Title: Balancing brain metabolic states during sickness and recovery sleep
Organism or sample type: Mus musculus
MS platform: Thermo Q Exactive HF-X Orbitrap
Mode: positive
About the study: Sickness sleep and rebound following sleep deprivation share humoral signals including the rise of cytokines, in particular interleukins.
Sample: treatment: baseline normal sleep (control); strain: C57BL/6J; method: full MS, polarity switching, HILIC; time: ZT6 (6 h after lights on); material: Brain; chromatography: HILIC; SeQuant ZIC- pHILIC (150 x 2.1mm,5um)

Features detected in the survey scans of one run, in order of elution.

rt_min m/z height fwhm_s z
1.48 137.1324 8.3e5 22 -
1.48 192.1018 5.7e5 11 -
1.50 284.2771 2.4e6 23 -
1.50 265.2522 2.4e6 14 -
1.50 357.2993 2.3e6 12 -
1.50 117.0697 2.2e6 8 -
1.50 104.0519 2.2e6 12 -
1.50 299.2576 2.0e6 9 -
1.50 263.1274 1.9e6 12 -
1.50 72.0431 1.5e6 22 -
1.50 191.1429 1.5e6 12 -
1.50 453.2589 1.5e6 7 -
1.50 648.3630 1.5e6 11 -
1.50 129.0545 1.4e6 14 -
1.50 151.0154 1.3e6 16 -
1.50 336.3255 1.3e6 13 -
1.50 111.0439 1.3e6 18 -
1.50 80.0494 1.3e6 18 -
1.50 142.1445 1.1e6 9 -
1.50 181.1586 1.0e6 8 -
1.50 108.3096 9.8e5 11 -
1.50 72.0438 9.6e5 18 -
1.50 85.0283 8.9e5 11 -
1.50 203.1065 8.0e5 19 -
1.50 806.5677 7.7e5 9 -
1.50 106.0650 6.6e5 9 -
1.50 161.0959 6.5e5 20 -
1.52 300.2895 3.3e6 14 1
1.52 390.3208 3.2e6 13 -
1.52 108.0589 3.1e6 13 -
1.52 518.2743 2.9e6 12 1
1.52 140.0106 2.7e6 9 -
1.52 345.2743 2.7e6 16 -
1.52 460.2688 2.6e6 16 -
1.52 296.2580 2.5e6 13 -
1.52 441.2072 2.5e6 17 -
1.52 153.0909 2.1e6 14 -
1.52 170.1174 2.0e6 11 -
1.52 104.0530 2.0e6 11 -
1.52 141.8935 2.0e6 18 -
1.52 458.2337 1.8e6 12 -
1.52 226.2163 1.7e6 14 -
1.52 798.5313 1.7e6 20 1
1.52 403.3415 1.6e6 13 -
1.52 119.0750 1.6e6 8 -
1.52 132.0806 1.5e6 6 -
1.52 212.2007 1.5e6 20 -
1.52 119.0958 1.4e6 9 -
1.52 387.1927 1.4e6 14 -
1.52 595.6130 1.4e6 16 1
1.52 256.2270 1.3e6 10 -
1.52 108.3086 1.2e6 13 -
1.52 112.8289 1.1e6 20 -
1.52 473.2641 9.6e5 26 -
1.52 133.1010 8.8e5 10 -
1.52 85.1262 8.7e5 11 -
1.52 81.3289 7.0e5 19 -
1.52 193.1585 7.0e5 13 -
1.52 173.0961 5.4e5 12 -
1.54 71.3237 3.1e6 21 -
1.54 250.1800 3.1e6 12 -
1.54 254.2474 2.5e6 14 -
1.54 198.1851 2.2e6 20 -
1.54 103.0541 2.0e6 12 -
1.54 511.5191 1.8e6 11 -
1.54 312.2527 1.8e6 13 -
1.54 242.2112 1.7e6 11 -
1.54 141.8953 1.7e6 16 -
1.54 240.2320 1.7e6 12 -
1.54 81.0698 1.6e6 25 -
1.54 115.0541 1.5e6 12 -
1.54 404.2063 1.3e6 11 -
1.54 280.2635 1.3e6 18 -
1.54 317.2873 1.2e6 11 -
1.54 553.5659 1.1e6 18 -
1.54 239.2366 1.0e6 17 -
1.56 228.2319 3.0e6 17 -
1.56 348.3102 2.8e6 14 1
1.56 104.0619 2.5e6 11 -
1.56 282.9060 2.3e6 13 -
1.56 285.6933 2.2e6 16 -
1.56 117.0697 2.0e6 10 -
1.56 95.0491 1.2e6 16 -
1.56 375.3098 1.2e6 18 -
1.56 385.3306 1.0e6 21 -
1.56 99.0440 9.4e5 14 -
1.56 83.0491 9.2e5 21 -
1.56 485.3573 9.2e5 4 -
1.56 238.9986 8.0e5 20 -
1.56 142.1459 7.8e5 11 -
1.56 266.1877 7.5e5 6 -
1.58 270.2425 2.4e6 13 -
1.58 271.2820 1.6e6 7 -
1.58 299.1482 1.3e6 11 -
1.58 111.0803 1.1e6 9 -
1.58 121.1011 8.4e5 23 -
1.58 155.1066 8.2e5 26 -
1.58 129.0909 8.0e5 75 -
1.58 151.1116 6.1e5 19 -
1.58 181.1222 4.0e5 14 -
1.59 200.2007 3.2e6 13 -
1.59 243.1826 2.9e6 12 2
1.59 316.2842 2.6e6 14 -
1.59 387.1797 2.4e6 12 -
1.59 242.2476 1.7e6 11 -
1.59 284.3165 1.7e6 7 -
1.59 123.1167 1.6e6 27 -
1.59 142.1225 1.3e6 13 -
1.59 268.2629 1.1e6 13 -
1.59 221.1170 1.0e6 11 -
1.59 145.1011 9.8e5 11 -
1.61 230.2112 3.5e6 11 -
1.61 285.3377 1.9e6 17 -
1.61 214.1799 1.8e6 16 -
1.61 188.1643 1.1e6 9 -
1.63 415.2266 3.2e6 8 -
1.63 200.1643 1.7e6 8 -
1.63 120.0573 1.1e6 8 -
1.63 316.2115 8.0e5 14 -
1.63 93.0698 6.9e5 27 -
1.63 127.1117 6.4e5 192 -
1.63 247.2418 5.5e5 11 -
1.63 502.2790 5.3e5 12 -
1.65 184.1695 1.2e6 19 -
1.65 415.1464 1.1e6 8 -
1.65 473.2998 7.1e5 13 -
1.67 327.3278 1.2e6 19 -
1.67 169.0859 1.0e6 8 -
1.67 554.3809 8.9e5 22 -
1.67 284.2377 6.7e5 10 -
1.67 760.6463 6.4e5 11 -
1.69 284.3102 2.1e6 25 -
1.69 441.3377 1.5e6 23 -
1.69 284.2511 1.2e6 7 -
1.69 480.3153 1.1e6 12 -
1.69 186.1488 9.0e5 12 -
1.69 136.1121 8.7e5 9 -
1.69 97.0648 8.4e5 23 -
1.69 314.1461 7.5e5 13 -
1.69 141.0909 6.6e5 22 -
1.69 332.2871 6.3e5 7 -
1.69 321.3146 4.6e5 9 -
1.69 171.1379 4.3e5 70 -
1.71 123.0803 7.6e5 17 -
1.71 109.0647 6.9e5 11 -
1.71 135.1168 6.4e5 7 -
1.71 157.1417 3.3e5 7 -
1.72 122.0964 1.4e6 8 -
1.72 285.2899 8.7e5 9 -
1.72 104.1069 7.8e5 11 -
1.72 388.2535 7.4e5 7 -
1.72 442.2109 5.8e5 6 -
1.74 344.3268 9.9e5 19 -
1.74 344.2276 9.7e5 7 -
1.74 285.2787 8.5e5 7 -
1.74 360.0603 7.6e5 10 -
1.74 715.6072 7.1e5 8 -
1.74 463.1459 6.8e5 13 -
1.74 133.1011 4.4e5 10 -
1.74 167.1067 4.0e5 9 -
1.76 256.1307 2.9e6 7 -
1.76 232.1905 2.1e6 7 -
1.76 283.1755 9.2e5 7 -
1.76 108.0807 8.6e5 7 -
1.76 207.1240 8.1e5 20 -
1.76 165.0310 6.7e5 6 -
1.76 206.1750 5.5e5 8 -
1.76 113.0596 5.1e5 25 -
1.76 161.0960 4.5e5 8 -
1.76 739.6046 3.7e5 9 -
1.78 185.1283 1.8e6 6 -
1.78 346.2220 1.5e6 4 -
1.78 300.2012 1.4e6 4 -
1.78 253.1544 8.9e5 10 -
1.78 292.2114 7.9e5 6 -
1.78 193.1335 7.0e5 8 -
1.78 314.2767 5.0e5 8 -
1.78 159.0651 4.6e5 20 -
1.80 195.1225 3.5e6 4 -
1.80 239.1486 3.3e6 4 -
1.80 166.0974 2.6e6 6 -
1.80 402.2117 2.0e6 3 -
1.80 83.0603 1.9e6 10 -
1.80 238.1200 1.8e6 4 -
1.80 98.0964 1.6e6 7 -
1.80 99.0552 1.3e6 7 -
1.80 385.3420 1.2e6 4 -
1.80 193.1571 1.2e6 7 -
1.80 165.1135 1.1e6 6 -
1.80 140.0818 1.1e6 3 -
1.80 116.1069 7.0e5 8 -
1.80 313.1754 6.8e5 10 -
1.80 84.0556 6.6e5 4 -
1.80 230.1398 6.2e5 16 -
1.80 188.0917 6.1e5 6 -
1.80 110.0712 5.9e5 3 -
1.80 151.0966 5.0e5 10 -
1.80 84.0807 4.6e5 4 -
1.80 109.0760 3.2e5 11 -
1.82 361.0442 3.1e6 3 -
1.82 204.0532 2.9e6 7 -
1.82 172.0967 1.7e6 4 -
1.82 158.0811 1.5e6 3 -
1.82 112.0868 9.9e5 7 -
1.82 309.1538 9.5e5 3 -
1.82 228.1230 9.1e5 4 -
1.82 148.0604 8.5e5 3 -
1.82 187.0964 8.4e5 6 -
1.82 464.3134 7.9e5 6 -
1.82 113.0708 7.2e5 6 -
1.82 130.0862 6.9e5 9 -
1.82 537.1648 4.4e5 68 -
1.82 95.0603 3.7e5 12 -
1.82 153.1274 3.4e5 9 -
1.84 248.2218 2.4e6 8 -
1.84 239.1058 1.8e6 5 -
1.84 101.0709 1.3e6 16 -
1.84 116.0705 8.6e5 9 -
1.84 168.0688 8.6e5 17 -
1.84 147.0804 8.4e5 9 -
1.84 106.0862 6.3e5 8 -
1.84 215.1641 6.1e5 70 -
1.84 218.1103 4.4e5 28 -
1.84 130.0651 3.6e5 9 -
1.84 128.0706 2.7e5 7 -
1.85 212.0889 1.4e6 7 -
1.85 387.3574 9.9e5 9 -
1.85 130.0498 9.0e5 10 -
1.85 177.0870 5.6e5 8 -
1.85 246.1335 5.1e5 7 -
1.85 424.1859 3.6e5 17 -
1.85 610.1835 2.9e5 45 -
1.85 538.1614 2.8e5 48 -
1.85 284.0891 2.6e5 5 -
1.87 125.0362 1.7e6 8 -
1.87 212.0708 1.3e6 12 -
1.87 213.0921 6.6e5 15 -
1.87 462.3783 6.3e5 15 -
1.87 144.0655 2.6e5 19 -
1.87 217.1797 2.3e5 16 -
1.89 284.3311 8.8e5 8 -
1.89 198.9531 7.0e5 9 -
1.89 244.1178 6.2e5 12 -
1.89 521.2160 4.2e5 8 -
1.89 331.0018 3.2e5 42 -
1.89 555.3847 3.1e5 11 -
1.89 447.1164 2.8e5 16 -
1.89 100.0392 2.7e5 8 -
1.89 134.1175 2.6e5 11 -
1.89 121.1011 2.0e5 20 -
1.89 137.0960 1.9e5 9 -
1.89 139.0753 1.8e5 53 -
1.89 156.9906 1.7e5 13 -
1.91 148.0968 5.5e5 16 -
1.91 120.0654 3.8e5 12 -
1.91 425.1780 2.5e5 10 -
1.91 217.9978 2.2e5 5 -
1.91 197.1535 1.8e5 18 -
1.93 224.1279 3.4e6 17 1
1.93 315.1580 1.6e6 15 1
1.93 213.0947 1.2e6 12 -
1.93 139.0501 9.2e5 13 -
1.93 125.1073 4.6e5 10 -
1.93 157.1223 4.5e5 68 -
1.93 410.0404 4.1e5 9 -
1.93 222.1123 3.2e5 17 -
1.93 129.1273 2.2e5 43 -
1.93 216.0664 2.0e5 18 -
1.93 340.3571 1.9e5 15 -
1.93 194.1061 1.4e5 10 -
1.95 122.0811 2.6e6 11 -
1.95 423.1823 2.3e6 19 -
1.95 212.1044 3.7e5 12 -
1.95 212.1131 3.5e5 6 -
1.95 212.0795 2.2e5 9 -
1.95 102.1277 2.1e5 61 -
1.95 254.9484 1.8e5 9 -
1.95 390.3209 1.8e5 12 -
1.95 191.0855 1.7e5 9 -
1.95 97.1011 1.6e5 13 -
1.97 152.1281 1.7e6 71 -
1.97 212.1203 1.1e6 12 -
1.97 140.0107 2.5e5 18 -
1.97 235.1368 1.9e5 17 -
1.97 203.0524 1.7e5 18 -
1.97 204.1593 1.4e5 43 -
1.97 224.0997 1.3e5 42 -
1.99 185.1536 2.7e5 65 -
1.99 212.1063 2.6e5 11 -
1.99 181.1223 1.6e5 53 -
2.00 445.1643 6.0e5 20 -
2.00 397.2710 2.6e5 18 -
2.00 391.9601 2.2e5 25 -
2.00 330.1696 1.9e5 43 -
2.00 392.2872 1.7e5 43 -
2.00 177.0910 1.6e5 45 -
2.00 468.3444 1.4e5 12 -
2.02 251.0466 3.2e5 46 -
2.02 185.1172 1.6e5 53 -
2.04 236.0727 2.8e5 19 -
2.04 181.0458 1.8e5 15 -
2.04 116.1433 1.7e5 40 -
2.04 316.2845 1.2e5 8 -
2.06 250.0508 8.7e5 26 -
2.06 125.0110 3.5e5 18 -
2.06 121.0284 1.9e5 53 -
2.08 202.1800 2.4e6 4 -
2.08 86.0600 1.3e6 13 -
2.08 250.9876 2.5e5 17 -
2.08 136.1049 2.3e5 64 -
2.08 181.0211 2.0e5 16 -
2.08 143.0702 1.3e5 10 -
2.08 611.1837 1.2e5 37 -
2.10 313.9829 1.9e5 33 -
2.10 239.1277 1.6e5 42 -
2.12 126.0547 2.2e5 6 -
2.12 137.0961 1.2e5 34 -
2.14 184.1696 3.0e6 10 -
2.14 192.1642 2.6e5 13 -
2.14 181.0313 1.7e5 12 -
2.15 602.4620 1.2e5 33 -
2.17 284.3351 2.1e5 11 -
2.17 179.1067 1.5e5 42 -
2.19 136.0216 1.4e6 124 -
2.19 212.1211 3.1e5 19 -
2.19 194.1636 1.5e5 22 -
2.21 105.0699 2.0e5 22 -
2.21 205.0859 1.8e5 53 -
2.21 192.1817 1.5e5 8 -
2.21 236.1662 1.3e5 19 -
2.21 216.1592 1.2e5 7 -
2.23 192.1649 1.7e5 12 -
2.25 126.0549 1.3e5 28 -
2.25 165.0911 1.2e5 36 -
2.27 105.0335 2.3e5 64 -
2.29 212.0902 2.9e5 15 -
2.29 238.1201 1.8e5 10 -
2.30 98.0713 9.5e5 4 -
2.30 112.0869 5.1e5 6 -
2.32 290.2322 2.2e5 19 -
2.32 181.0462 1.7e5 15 -
2.34 182.0293 1.8e6 25 1
2.34 202.1741 2.7e5 8 -
2.34 134.0448 2.1e5 66 -
2.34 181.0321 1.5e5 10 -
2.34 167.1431 1.2e5 38 -
2.36 152.1281 1.7e6 8 -
2.36 210.1487 3.8e5 22 -
2.36 181.0214 2.7e5 21 -
2.36 181.0065 2.3e5 40 -
2.38 181.0307 2.9e5 15 -
2.38 181.0467 1.9e5 8 -
2.40 202.2041 2.3e5 8 -
2.40 163.0389 1.3e5 36 -
2.42 202.1743 3.9e5 12 -
2.43 144.9821 1.4e6 43 -
2.45 201.1485 1.7e5 48 -
2.45 201.1120 1.2e5 15 -
2.47 202.1567 3.9e5 17 -
2.47 217.0818 1.4e5 44 -
2.49 272.2582 1.2e5 15 -
2.51 194.0846 2.4e6 7 -
2.53 146.9803 6.0e5 49 -
2.53 202.1692 1.3e5 19 -
2.55 517.4288 8.1e5 148 -
2.55 902.8162 3.1e5 42 -
2.58 97.0760 2.6e6 7 -
2.58 544.4566 1.5e6 150 -
2.58 241.1544 5.2e5 51 -
2.58 572.4879 3.6e5 49 -
2.60 447.3466 1.6e5 11 -
2.62 516.4254 2.8e6 148 -
2.62 680.4796 1.6e5 26 -
2.66 103.0866 1.4e6 22 -
2.66 70.0651 7.6e5 9 -
2.66 117.1022 1.9e5 21 -
2.68 152.1281 2.0e6 29 1
2.68 202.2044 6.9e5 8 -
2.70 132.1019 2.2e6 8 -
2.70 102.0549 3.0e5 18 -
2.70 136.1121 1.6e5 28 -
2.70 128.9535 1.4e5 11 -
2.70 172.1080 1.3e5 7 -
2.70 271.1661 1.3e5 19 -
2.72 156.1244 4.2e5 20 -
2.72 142.1339 1.6e5 6 -
2.72 212.0704 1.4e5 10 -
2.73 114.1025 8.6e5 9 -
2.73 202.1561 8.3e5 8 -
2.73 164.1012 1.7e5 10 -
2.75 149.1172 4.2e5 66 -
2.75 85.0753 2.1e5 8 -
2.77 332.1853 2.2e5 48 -
2.77 903.8195 2.0e5 35 -
2.79 202.2028 1.1e6 7 -
2.79 154.9902 3.8e5 18 -
2.79 113.0960 2.7e5 13 -
2.79 164.9706 2.1e5 22 -
2.79 165.1274 1.7e5 10 -
2.81 181.1447 3.3e5 17 -
